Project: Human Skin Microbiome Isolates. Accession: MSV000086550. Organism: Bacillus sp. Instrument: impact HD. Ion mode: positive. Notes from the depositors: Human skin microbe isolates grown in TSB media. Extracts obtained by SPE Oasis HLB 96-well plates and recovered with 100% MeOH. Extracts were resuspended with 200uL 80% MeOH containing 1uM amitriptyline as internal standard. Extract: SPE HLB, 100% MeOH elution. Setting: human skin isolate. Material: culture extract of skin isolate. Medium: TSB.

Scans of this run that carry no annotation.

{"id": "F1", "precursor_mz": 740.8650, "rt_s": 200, "ions": [[70.0303,6],[166.0637,9],[167.0603,4],[185.0722,5],[209.0738,5],[217.1159,20],[226.1382,14],[233.0790,9],[245.1131,9],[261.0751,5],[263.1247,100],[264.1278,17],[326.1602,5],[351.1933,7],[374.1629,4],[379.1901,4],[389.2112,4],[392.1742,4],[610.8205,7],[611.3221,6],[714.3853,13],[715.3882,5]]}

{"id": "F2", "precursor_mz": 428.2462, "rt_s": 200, "ions": [[70.0301,40],[72.0459,13],[120.0529,20],[169.1114,33],[171.0907,27],[181.0753,8],[197.1090,60],[199.0884,51],[199.1239,8],[263.1247,85],[264.1268,15],[280.1530,21],[296.1845,44],[297.1848,9],[298.1639,100],[299.1671,16],[360.1828,31],[369.2413,24],[379.2268,10],[395.2576,19],[397.2377,95],[398.2407,23]]}

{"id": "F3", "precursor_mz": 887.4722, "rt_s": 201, "ions": [[155.0579,5],[183.1289,8],[211.1258,7],[229.1378,4],[233.1125,7],[252.1201,6],[261.1094,9],[337.2140,32],[338.2173,6],[365.2103,48],[366.2133,9],[383.2213,5],[408.1856,4],[480.2780,53],[481.2809,15],[562.2645,5],[627.3502,11],[628.3533,4],[744.4108,6],[772.4061,13],[773.4085,7],[887.4713,100]]}

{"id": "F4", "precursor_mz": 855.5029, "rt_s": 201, "ions": [[169.1116,3],[197.1089,7],[199.0889,4],[229.1378,4],[263.1252,20],[264.1281,3],[296.1848,7],[298.1642,18],[360.1831,100],[361.1863,22],[362.1882,3],[369.2422,6],[395.2576,5],[397.2376,35],[398.2406,8],[459.2548,6],[468.3139,7],[478.2984,6],[496.3094,34],[497.3123,10],[552.3741,5],[855.5012,14]]}

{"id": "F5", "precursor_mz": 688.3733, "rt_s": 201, "ions": [[70.0299,11],[116.0425,25],[155.0576,7],[169.1115,100],[170.1144,11],[197.1094,24],[229.1382,7],[310.2007,9],[338.1250,66],[339.1282,12],[409.2016,61],[410.2052,16],[437.1978,90],[438.2004,24],[550.2856,21],[568.3336,18],[568.8348,13],[569.3370,6],[573.3134,15],[574.3197,9],[607.3082,10],[683.4005,7]]}

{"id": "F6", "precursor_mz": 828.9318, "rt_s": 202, "ions": [[115.0583,4],[209.0739,4],[226.1018,16],[244.1135,22],[245.1154,4],[323.1613,6],[341.1723,100],[342.1750,19],[395.2222,6],[406.2018,7],[434.1977,20],[435.2005,5],[436.2502,7],[488.2465,6],[526.2668,11],[531.2535,8],[616.3455,7],[644.3403,12],[645.3444,9],[673.3395,24],[674.3423,10],[675.3424,4]]}

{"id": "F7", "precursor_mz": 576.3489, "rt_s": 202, "ions": [[70.0300,13],[86.0641,32],[155.0581,14],[183.1286,28],[211.1261,21],[229.1382,10],[231.1539,54],[342.1930,15],[356.1914,13],[390.7226,43],[391.2239,22],[404.7199,100],[405.2216,55],[405.7238,14],[410.2453,11],[447.2663,31],[447.7677,17],[461.2659,48],[461.7655,20],[517.8080,13],[518.3090,10],[574.3565,97]]}

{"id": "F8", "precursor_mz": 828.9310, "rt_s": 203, "ions": [[115.0585,5],[209.0737,4],[226.1016,16],[244.1134,25],[245.1153,5],[323.1608,6],[341.1722,100],[342.1756,19],[395.2215,7],[406.2021,7],[434.1982,20],[435.2009,5],[436.2504,7],[488.2469,6],[526.2667,11],[527.2690,4],[531.2545,9],[616.3458,7],[644.3409,11],[645.3442,10],[673.3392,24],[674.3424,10]]}

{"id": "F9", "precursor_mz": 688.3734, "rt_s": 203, "ions": [[70.0301,12],[116.0426,29],[155.0579,8],[169.1115,100],[170.1149,13],[197.1090,25],[310.2018,8],[338.1248,65],[339.1276,12],[409.2015,59],[410.2052,15],[410.2441,7],[437.1979,87],[438.2006,21],[550.2845,20],[551.2879,7],[568.3329,16],[568.8354,13],[573.3131,14],[574.3189,9],[607.3090,9],[683.3983,8]]}

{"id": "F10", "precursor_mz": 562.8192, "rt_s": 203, "ions": [[70.0301,9],[72.0461,5],[120.0531,10],[171.1273,39],[195.0931,5],[199.0888,9],[199.1248,42],[200.1275,5],[217.1160,8],[227.0859,12],[245.0981,100],[246.1017,13],[342.1718,24],[343.1750,5],[344.1721,14],[358.2041,7],[427.2652,11],[455.2609,26],[456.2636,9],[472.2880,12],[486.2675,8],[555.3291,8]]}

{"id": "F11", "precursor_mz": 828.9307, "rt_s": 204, "ions": [[115.0583,4],[209.0735,4],[226.1017,15],[244.1137,23],[245.1155,4],[323.1609,6],[341.1723,100],[342.1751,20],[395.2222,7],[406.2024,7],[434.1983,20],[435.2008,5],[436.2499,7],[488.2464,6],[526.2673,11],[531.2534,9],[616.3454,6],[644.3409,11],[645.3441,11],[673.3389,24],[674.3424,10],[675.3416,3]]}

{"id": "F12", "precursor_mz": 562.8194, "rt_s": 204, "ions": [[70.0300,13],[120.0533,12],[171.1272,39],[195.0939,6],[197.1090,6],[199.0886,7],[199.1247,41],[200.1278,6],[217.1159,9],[227.0857,12],[245.0982,100],[246.1008,15],[342.1719,24],[343.1739,6],[344.1722,10],[358.2038,7],[427.2649,11],[455.2606,23],[456.2644,8],[472.2871,13],[486.2668,8],[555.3276,8]]}

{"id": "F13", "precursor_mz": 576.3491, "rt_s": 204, "ions": [[70.0301,21],[86.0641,41],[155.0585,18],[183.1283,38],[211.1270,25],[229.1381,29],[231.1538,57],[263.1254,16],[342.1938,20],[356.1918,17],[360.1839,13],[390.7227,49],[391.2231,23],[404.7198,100],[405.2214,55],[405.7231,17],[410.2453,12],[447.2664,30],[447.7682,18],[461.2656,46],[461.7647,18],[574.3564,60]]}

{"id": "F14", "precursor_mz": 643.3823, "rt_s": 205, "ions": [[70.0302,11],[120.0533,11],[127.0599,31],[155.0581,61],[183.1286,100],[184.1318,12],[211.1259,73],[212.1290,10],[217.1159,11],[245.1056,13],[245.1706,17],[263.1251,9],[284.1266,25],[302.1382,14],[342.2291,95],[343.2324,21],[360.1831,10],[371.2007,10],[399.1954,14],[484.2881,10],[512.2842,9],[643.3823,12]]}

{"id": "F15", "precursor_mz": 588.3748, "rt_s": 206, "ions": [[70.0300,14],[86.0640,24],[120.0531,26],[183.1287,73],[184.1316,9],[199.1616,12],[211.1259,71],[212.1294,8],[217.1158,71],[218.1194,11],[227.1584,9],[231.1537,18],[245.1127,100],[246.1159,18],[324.2176,19],[342.2290,12],[358.2036,50],[359.2066,13],[441.3021,16],[443.2971,12],[471.2925,19],[588.3747,23]]}

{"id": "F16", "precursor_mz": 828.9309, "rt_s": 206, "ions": [[115.0584,5],[209.0743,4],[226.1020,15],[244.1138,24],[245.1150,4],[323.1612,7],[341.1725,100],[342.1750,19],[395.2222,7],[406.2018,7],[434.1981,20],[435.2010,5],[436.2504,7],[488.2471,6],[526.2675,11],[531.2538,8],[616.3458,7],[644.3411,11],[645.3439,10],[673.3395,24],[674.3419,10],[675.3427,4]]}

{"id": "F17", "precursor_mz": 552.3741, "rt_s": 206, "ions": [[70.0301,14],[86.0640,10],[120.0528,5],[169.1113,3],[181.0767,6],[183.1283,39],[184.1308,5],[197.1091,5],[209.0735,4],[211.1259,52],[212.1289,7],[226.1022,4],[229.1378,100],[230.1406,15],[244.1135,7],[306.2058,3],[324.2172,9],[341.1729,5],[342.2281,4],[552.3727,7]]}

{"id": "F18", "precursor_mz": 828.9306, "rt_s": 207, "ions": [[115.0583,5],[209.0739,5],[226.1019,16],[244.1139,25],[245.1151,5],[323.1614,7],[341.1725,100],[342.1753,20],[395.2223,7],[406.2020,7],[434.1986,20],[435.2008,5],[436.2507,6],[488.2473,6],[526.2673,12],[527.2702,4],[531.2539,8],[616.3453,6],[644.3420,11],[645.3441,10],[673.3397,22],[674.3432,10]]}

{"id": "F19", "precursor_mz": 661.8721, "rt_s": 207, "ions": [[70.0300,5],[86.0640,4],[148.0362,4],[197.1092,4],[245.0978,100],[246.1011,14],[263.1244,4],[296.1845,4],[297.1763,4],[298.1646,11],[342.1723,9],[355.1522,5],[360.1833,6],[397.2379,17],[398.2416,4],[455.2608,9],[472.2874,4],[496.3098,18],[497.3123,6],[583.3235,20],[584.3260,8],[593.3661,4]]}

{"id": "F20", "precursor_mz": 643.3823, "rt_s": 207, "ions": [[70.0300,23],[120.0533,20],[127.0600,33],[155.0579,85],[169.1119,15],[183.1287,100],[197.1092,15],[211.1259,76],[217.1156,16],[245.0998,50],[245.1700,18],[254.1355,25],[263.1252,74],[284.1265,21],[302.1395,13],[325.2126,14],[342.2291,89],[343.2318,19],[360.1833,73],[399.1964,13],[541.2956,14],[583.3224,14]]}

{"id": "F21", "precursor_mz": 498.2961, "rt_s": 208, "ions": [[70.0303,21],[84.0113,15],[86.0638,18],[116.0425,82],[120.0535,57],[169.1112,16],[171.1275,100],[195.0933,26],[197.1093,19],[199.1247,91],[217.1154,28],[226.1015,27],[227.0851,36],[245.1131,40],[314.1758,17],[342.1716,87],[343.1749,20],[358.2037,17],[427.2648,29],[455.2616,59],[456.2648,17],[472.2878,17]]}

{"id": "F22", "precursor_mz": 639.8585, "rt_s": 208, "ions": [[70.0298,14],[120.0534,19],[127.0602,12],[155.0580,48],[169.1124,12],[183.1286,47],[211.1264,49],[226.1381,13],[229.1373,18],[245.0978,100],[246.1013,14],[254.1349,27],[263.1256,17],[284.1251,11],[325.2122,19],[342.1715,14],[342.2289,73],[353.2097,24],[424.2862,16],[452.2822,17],[455.2604,13],[583.3227,25]]}

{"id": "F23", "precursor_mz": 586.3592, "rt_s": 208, "ions": [[70.0301,11],[86.0641,7],[183.1285,38],[184.1322,5],[211.1259,50],[212.1293,7],[217.1160,3],[263.1247,100],[264.1277,19],[306.2061,5],[324.2171,10],[376.2155,6],[473.2711,3],[586.3582,10]]}

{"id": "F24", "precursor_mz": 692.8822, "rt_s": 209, "ions": [[70.0301,11],[86.0639,14],[120.0535,12],[166.0309,97],[171.1273,44],[199.1249,100],[200.1280,11],[227.0862,28],[229.1378,16],[245.1001,19],[263.1246,23],[279.1242,54],[298.2005,21],[340.1761,11],[342.1720,22],[360.1829,35],[455.2597,28],[505.2294,75],[506.2328,17],[583.3230,65],[584.3263,24],[682.3945,13]]}

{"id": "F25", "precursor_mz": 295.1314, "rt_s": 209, "ions": [[91.0227,3],[103.0247,6],[113.0062,11],[120.0530,100],[121.0568,8],[130.0390,16],[131.0459,5],[148.0517,3],[205.0811,4],[222.1106,20],[223.1136,4]]}

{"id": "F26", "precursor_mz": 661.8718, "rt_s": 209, "ions": [[70.0298,15],[86.0638,15],[120.0542,17],[183.1286,23],[189.0668,21],[197.1092,11],[211.1258,18],[229.1384,90],[230.1409,13],[245.0982,100],[246.1045,9],[263.1238,35],[298.1646,11],[342.1720,13],[360.1824,53],[361.1846,11],[397.2391,16],[455.2613,11],[496.3104,21],[583.3223,20],[584.3237,9],[659.3674,10]]}

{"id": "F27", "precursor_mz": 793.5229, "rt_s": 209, "ions": [[70.0301,21],[86.0642,28],[169.1120,20],[183.1288,58],[189.0674,27],[197.1094,20],[211.1262,100],[217.1158,22],[229.1391,22],[260.1459,38],[263.1247,93],[324.2182,67],[325.2209,20],[360.1828,50],[421.2769,22],[447.2206,24],[470.2924,85],[471.2892,38],[505.2297,18],[534.3624,25],[791.3834,17],[793.5214,77]]}

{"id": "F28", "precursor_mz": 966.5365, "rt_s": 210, "ions": [[263.1250,15],[360.1834,100],[361.1864,24],[362.1884,3],[381.2060,5],[409.2023,17],[410.2054,4],[459.2557,4],[480.2784,5],[508.2739,23],[509.2770,6],[607.3452,10],[608.3481,3]]}

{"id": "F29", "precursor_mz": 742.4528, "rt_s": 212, "ions": [[127.0600,19],[155.0581,49],[183.1287,78],[211.1260,99],[212.1289,13],[217.1161,13],[231.1538,34],[245.1129,14],[284.1267,26],[302.1384,26],[324.2180,47],[370.2043,12],[371.2014,17],[399.1964,31],[441.3021,100],[442.3052,28],[484.2885,29],[512.2839,34],[597.3762,21],[625.3712,37],[626.3749,16],[742.4527,47]]}

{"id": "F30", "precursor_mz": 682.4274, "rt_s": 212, "ions": [[86.0642,47],[183.1286,53],[185.1444,73],[211.1262,79],[213.1417,40],[229.1379,40],[231.1536,100],[245.1130,31],[324.2179,41],[404.7206,24],[441.3023,77],[455.2617,21],[461.2649,31],[462.2711,20],[510.8004,71],[511.3015,43],[567.3438,45],[567.8444,36],[568.3466,28],[623.8871,24],[624.3887,24],[682.4279,20]]}

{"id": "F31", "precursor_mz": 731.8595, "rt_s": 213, "ions": [[70.0300,8],[166.0639,9],[169.1117,14],[197.1086,12],[209.0735,5],[217.1157,15],[226.1382,21],[231.1539,4],[245.1134,4],[263.1249,100],[264.1279,17],[326.1613,4],[340.1231,9],[360.1838,4],[459.2022,4],[559.3281,5],[585.3368,4],[615.8711,7],[616.3726,5],[672.4147,4],[714.3843,14],[715.3868,7]]}

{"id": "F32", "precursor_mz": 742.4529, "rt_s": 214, "ions": [[70.0300,22],[86.0638,19],[120.0532,17],[155.0583,34],[169.1115,100],[183.1291,51],[189.0669,94],[197.1092,27],[211.1261,62],[217.1147,16],[229.1378,100],[231.1533,22],[324.2174,26],[338.1250,52],[409.2030,45],[437.1979,52],[441.3023,51],[473.2729,31],[484.2892,16],[512.2839,19],[625.3728,21],[742.4517,25]]}

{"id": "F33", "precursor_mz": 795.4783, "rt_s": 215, "ions": [[86.0641,36],[169.1119,19],[183.1287,35],[199.0887,28],[209.0743,25],[211.1261,46],[227.0859,25],[231.1537,73],[280.1529,48],[308.1491,27],[324.2175,26],[326.1605,35],[393.2428,38],[421.2392,27],[439.2506,29],[441.3026,55],[478.2634,28],[496.2739,21],[566.3181,22],[680.3943,28],[680.8947,22],[795.4778,100]]}

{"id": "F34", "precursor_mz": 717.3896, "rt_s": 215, "ions": [[169.1117,20],[245.0980,100],[246.1014,14],[292.1170,6],[296.1850,6],[310.1289,18],[342.1719,13],[381.2059,27],[382.2096,6],[409.2021,59],[410.2057,14],[455.2611,17],[472.2881,7],[480.2785,15],[508.2739,54],[509.2770,17],[555.3286,7],[583.3236,56],[584.3264,21],[607.3454,17],[608.3477,7],[682.3945,8]]}

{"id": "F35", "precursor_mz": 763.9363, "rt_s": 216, "ions": [[70.0302,6],[86.0643,3],[126.0281,5],[183.1287,20],[211.1257,19],[263.1250,26],[264.1283,4],[308.1849,5],[360.1833,100],[361.1868,21],[362.1892,3],[382.1663,5],[443.2812,4],[658.8656,4],[659.3679,3],[707.3935,45],[707.8949,42],[708.3964,19],[708.8977,6],[763.9365,30]]}

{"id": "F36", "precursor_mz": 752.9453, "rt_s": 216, "ions": [[263.1250,29],[264.1284,5],[360.1834,100],[361.1865,24],[362.1893,3],[638.3520,4],[751.4393,5]]}

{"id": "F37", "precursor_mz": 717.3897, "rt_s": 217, "ions": [[169.1118,19],[189.0669,9],[197.1092,7],[245.0979,100],[246.1006,13],[292.1172,6],[310.1287,18],[342.1721,14],[381.2061,27],[382.2081,6],[409.2019,57],[410.2049,15],[455.2605,16],[472.2879,7],[480.2794,14],[508.2738,52],[509.2766,16],[555.3270,7],[583.3237,52],[584.3259,20],[607.3458,14],[682.3946,7]]}

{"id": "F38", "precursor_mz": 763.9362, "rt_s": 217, "ions": [[70.0299,6],[86.0644,4],[126.0281,4],[183.1286,20],[211.1260,21],[263.1251,26],[264.1282,4],[308.1858,5],[360.1831,100],[361.1866,24],[362.1886,4],[382.1660,6],[459.2565,4],[658.8663,5],[659.3684,4],[707.3928,47],[707.8947,42],[708.3952,20],[708.8961,7],[763.9363,30]]}

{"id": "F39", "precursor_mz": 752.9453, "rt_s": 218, "ions": [[263.1250,31],[264.1280,5],[360.1832,100],[361.1865,25],[362.1887,3],[638.3527,4],[751.4380,5]]}

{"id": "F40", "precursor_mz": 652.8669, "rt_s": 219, "ions": [[116.0425,40],[169.1115,51],[197.1095,16],[226.1014,18],[227.0860,24],[245.1096,15],[292.1171,15],[296.1857,14],[310.1282,37],[342.1721,41],[381.2059,53],[409.2018,100],[410.2046,23],[427.2652,17],[455.2605,44],[472.2882,13],[480.2780,24],[508.2735,75],[509.2765,24],[583.3232,67],[584.3255,25],[607.3453,21]]}

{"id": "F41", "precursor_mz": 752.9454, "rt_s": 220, "ions": [[263.1248,32],[264.1280,5],[360.1830,100],[361.1860,24],[362.1888,4],[459.2563,3],[638.3514,4],[751.4381,5]]}

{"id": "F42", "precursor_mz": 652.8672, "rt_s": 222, "ions": [[70.0299,28],[86.0640,39],[116.0423,49],[120.0530,26],[169.1120,68],[189.0663,31],[227.0855,47],[229.1376,43],[244.1132,40],[245.0989,43],[263.1273,23],[292.1149,24],[310.1280,39],[323.1043,34],[342.1714,60],[381.2052,48],[409.2015,100],[455.2616,58],[508.2726,66],[509.2802,27],[583.3256,58],[584.3124,26]]}

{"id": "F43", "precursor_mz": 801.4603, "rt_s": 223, "ions": [[70.0304,18],[169.1119,75],[183.1301,29],[189.0677,28],[197.1080,18],[211.1255,36],[263.1237,14],[310.2018,16],[338.1253,59],[342.2315,55],[360.1818,13],[409.2031,53],[410.2037,16],[437.1981,100],[438.2028,27],[449.2352,16],[461.2621,12],[550.2828,24],[551.2876,16],[607.3121,14],[681.4243,12],[799.4849,16]]}

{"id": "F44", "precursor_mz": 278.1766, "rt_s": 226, "ions": [[91.0227,45],[105.0403,57],[115.0261,16],[117.0420,67],[129.0435,25],[141.0449,10],[155.0619,42],[178.0566,30],[179.0640,37],[191.0656,100],[192.0713,26],[193.0803,16],[203.0665,31],[204.0741,34],[205.0821,58],[206.0855,8],[217.0837,12],[218.0914,72],[219.0948,13],[233.1159,81],[234.1189,13],[278.1767,37]]}

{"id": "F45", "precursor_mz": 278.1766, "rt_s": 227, "ions": [[91.0225,44],[105.0402,56],[115.0261,13],[117.0418,63],[129.0432,21],[141.0449,10],[155.0619,41],[178.0565,29],[179.0638,35],[191.0654,100],[192.0711,23],[193.0803,16],[203.0666,27],[204.0739,33],[205.0818,53],[217.0833,10],[218.0910,68],[219.0951,11],[233.1158,79],[234.1195,12],[251.0666,13],[278.1766,34]]}

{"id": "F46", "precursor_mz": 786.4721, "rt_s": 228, "ions": [[70.0304,17],[86.0639,41],[183.1287,43],[211.1258,54],[231.1535,100],[280.1529,23],[308.1499,14],[324.2167,31],[360.1824,17],[393.2437,40],[421.2386,34],[441.3018,62],[442.3049,20],[478.2620,42],[552.3198,21],[552.8221,14],[566.3173,33],[566.8189,21],[614.8455,26],[615.3479,18],[671.3886,17],[671.8902,15]]}

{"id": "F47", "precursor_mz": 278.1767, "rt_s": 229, "ions": [[91.0226,46],[105.0402,52],[115.0262,10],[117.0418,61],[129.0436,22],[155.0620,41],[178.0566,25],[179.0639,37],[191.0653,100],[192.0708,26],[193.0801,17],[203.0669,30],[204.0737,28],[205.0819,49],[206.0858,10],[217.0836,11],[218.0913,61],[219.0943,12],[233.1157,72],[234.1198,10],[251.0663,18],[278.1765,32]]}

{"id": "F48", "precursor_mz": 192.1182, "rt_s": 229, "ions": [[79.0207,11],[103.0243,17],[105.0402,100],[106.0441,4]]}

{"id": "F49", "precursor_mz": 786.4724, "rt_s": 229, "ions": [[70.0304,31],[86.0644,53],[183.1281,62],[189.0669,65],[211.1253,63],[229.1383,32],[231.1538,100],[263.1246,39],[280.1518,23],[324.2179,23],[360.1825,69],[393.2420,36],[421.2392,30],[441.3014,61],[478.2620,35],[552.3170,20],[552.8195,20],[566.3193,25],[566.8165,19],[614.8431,23],[707.3967,22],[707.8922,18]]}

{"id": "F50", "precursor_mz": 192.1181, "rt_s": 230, "ions": [[79.0204,11],[103.0242,16],[105.0403,100],[106.0437,4]]}

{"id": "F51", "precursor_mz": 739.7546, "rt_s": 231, "ions": [[70.0294,15],[86.0642,37],[120.0537,19],[150.0344,28],[183.1287,18],[189.0672,69],[199.0889,25],[211.1259,24],[227.0859,58],[229.1392,21],[245.1124,16],[263.1277,49],[340.1790,20],[342.1711,24],[455.2596,33],[472.2881,16],[489.2342,27],[523.8131,16],[583.3239,100],[584.3245,37],[718.3650,15],[719.3698,17]]}

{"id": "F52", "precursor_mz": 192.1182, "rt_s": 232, "ions": [[79.0209,11],[103.0239,19],[105.0403,100],[106.0436,6]]}

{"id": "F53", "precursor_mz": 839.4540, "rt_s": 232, "ions": [[169.1123,19],[189.0674,22],[227.0848,22],[229.1370,10],[263.1263,23],[310.1286,13],[340.1762,11],[360.1834,12],[381.2074,30],[409.2001,82],[410.2061,21],[437.1972,10],[455.2581,10],[480.2773,25],[489.2343,33],[508.2731,100],[509.2766,32],[583.3235,31],[584.3161,23],[607.3433,38],[608.3478,18],[809.4184,11]]}

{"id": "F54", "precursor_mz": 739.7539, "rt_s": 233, "ions": [[70.0300,17],[86.0643,28],[150.0334,13],[171.0517,13],[183.1272,22],[189.0670,100],[190.0686,17],[211.1264,20],[227.0849,43],[229.1384,29],[263.1265,45],[342.1698,18],[351.1920,12],[441.3018,13],[455.2637,15],[489.2353,13],[583.3223,37],[584.3248,16],[718.3635,28],[718.8635,24],[719.3685,17],[736.4072,20]]}

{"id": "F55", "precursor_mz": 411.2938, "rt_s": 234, "ions": [[105.0402,35],[106.0438,3],[122.0690,38],[123.0724,4],[206.1352,100],[207.1385,16]]}

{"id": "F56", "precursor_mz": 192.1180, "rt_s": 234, "ions": [[77.0054,3],[79.0211,10],[91.0227,4],[103.0242,22],[105.0401,100],[106.0434,6],[119.0214,6]]}

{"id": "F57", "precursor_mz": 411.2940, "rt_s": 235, "ions": [[105.0402,35],[106.0439,4],[122.0689,36],[123.0722,4],[206.1351,100],[207.1385,15]]}

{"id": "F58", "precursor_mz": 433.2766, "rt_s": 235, "ions": [[225.1099,14],[228.1187,100],[229.1222,17]]}

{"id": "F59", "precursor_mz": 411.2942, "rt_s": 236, "ions": [[105.0403,41],[106.0438,4],[122.0691,43],[123.0725,4],[206.1352,100],[207.1386,16]]}

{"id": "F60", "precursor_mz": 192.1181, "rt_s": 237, "ions": [[79.0205,11],[103.0245,21],[105.0401,100],[106.0435,5],[119.0205,4]]}

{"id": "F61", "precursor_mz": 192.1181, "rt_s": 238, "ions": [[79.0203,12],[103.0241,21],[105.0401,100],[106.0432,6]]}

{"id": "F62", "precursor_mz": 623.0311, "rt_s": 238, "ions": [[189.0668,13],[289.9305,6],[290.9146,4],[331.9438,11],[351.9514,9],[353.9456,5],[373.9567,4],[393.9633,19],[413.9699,13],[415.9675,13],[455.9815,16],[457.9799,6],[475.9889,20],[477.9857,36],[540.0030,97],[541.0063,8],[558.0145,31],[623.0308,100]]}

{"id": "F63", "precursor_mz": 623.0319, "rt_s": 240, "ions": [[189.0663,4],[269.9223,5],[289.9306,7],[311.9348,4],[331.9425,11],[351.9506,6],[353.9458,5],[393.9638,21],[413.9706,15],[415.9641,12],[455.9825,20],[457.9775,6],[475.9891,21],[477.9857,39],[540.0040,100],[541.0066,10],[558.0154,30],[623.0314,100]]}
